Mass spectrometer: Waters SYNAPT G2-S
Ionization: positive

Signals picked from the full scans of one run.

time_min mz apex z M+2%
0.43 344.691 2.6e4 - -
0.43 211.206 1.7e4 - -
0.43 434.174 1.7e4 - -
0.43 316.491 1.6e4 - -
0.43 332.205 1.4e4 - -
0.43 480.307 1.4e4 - -
0.43 1148.748 1.2e4 - -
0.43 260.643 1.1e4 - -
0.43 363.251 1.1e4 - -
0.43 260.229 9.7e3 - -
0.43 805.477 9.6e3 - -
0.43 416.263 9.0e3 - -
0.43 260.407 8.4e3 - -
0.43 462.206 7.9e3 - -
0.47 341.268 1.0e5 - -
0.47 372.281 7.3e4 - -
0.47 442.388 5.7e4 - -
0.47 260.210 4.5e4 - -
0.47 344.996 3.4e4 - -
0.47 335.218 3.1e4 - -
0.47 372.514 2.7e4 - -
0.47 400.370 2.5e4 - -
0.47 288.801 2.4e4 - -
0.47 589.441 1.6e4 - -
0.47 338.229 1.6e4 - -
0.47 418.201 1.2e4 - -
0.47 366.260 1.2e4 - -
0.47 533.414 9.1e3 - -
0.50 344.356 2.3e5 - -
0.50 288.287 1.3e5 - -
0.50 394.291 2.8e4 - -
0.50 373.350 2.4e4 - -
0.50 272.222 8.7e3 - -
0.50 456.262 7.1e3 - -
0.53 372.391 1.8e5 - -
0.62 240.120 1.8e3 - -
0.62 597.407 1.4e3 - -
0.65 226.105 1.4e3 - -
0.65 280.159 8.8e2 - -
0.69 181.047 1.1e3 - -
0.69 569.375 1.1e3 - -
0.69 373.077 7.9e2 - -
0.72 223.094 3.6e3 - -
0.72 282.167 3.0e3 - -
0.72 311.201 1.1e3 - -
0.72 595.317 7.3e2 - -
0.76 184.095 1.7e3 - -
0.76 283.172 1.1e3 - -
0.76 453.166 9.4e2 - -
0.76 427.395 8.4e2 - -
0.81 114.965 8.2e2 - -
0.81 597.333 7.4e2 - -
0.81 285.128 7.2e2 - -
0.81 209.190 5.6e2 - -
0.84 125.021 1.0e3 - -
0.84 183.095 8.4e2 - -
0.84 228.269 8.4e2 - -
0.84 187.003 6.3e2 - -
0.88 444.507 8.4e2 - -
0.88 330.059 6.3e2 - -
0.88 344.207 6.0e2 - -
0.91 528.158 1.4e3 - -
0.91 437.022 7.3e2 - -
0.91 256.264 7.1e2 - -
0.91 243.117 5.5e2 - -
0.91 565.517 5.4e2 - -
0.91 435.197 5.2e2 - -
0.94 137.062 9.5e2 - -
0.94 638.998 8.4e2 - -
0.94 106.005 6.8e2 - -
0.94 111.045 6.7e2 - -
0.94 621.332 6.3e2 - -
0.94 297.240 5.5e2 - -
1.00 184.885 9.6e2 - -
1.00 458.480 9.0e2 - -
1.00 323.225 7.5e2 - -
1.00 94.966 7.2e2 - -
1.00 509.455 6.3e2 - -
1.00 667.970 6.2e2 - -
1.00 663.984 6.1e2 - -
1.00 204.889 5.8e2 - -
1.00 175.148 5.5e2 - -
1.00 415.253 5.3e2 - -
1.03 271.151 7.4e2 - -
1.03 497.476 7.2e2 - -
1.03 327.201 6.7e2 - -
1.03 451.994 6.4e2 - -
1.03 341.198 5.0e2 - -
1.03 171.101 4.9e2 - -
1.07 823.310 1.3e3 - -
1.07 250.177 1.0e3 - -
1.07 616.017 6.9e2 - -
1.10 451.498 1.6e3 - -
1.10 422.998 7.6e2 - -
1.10 371.226 6.9e2 - -
1.10 526.392 6.2e2 - -
1.10 457.287 5.9e2 - -
1.10 520.330 5.9e2 - -
1.10 77.039 4.8e2 - -
1.10 197.892 4.7e2 - -
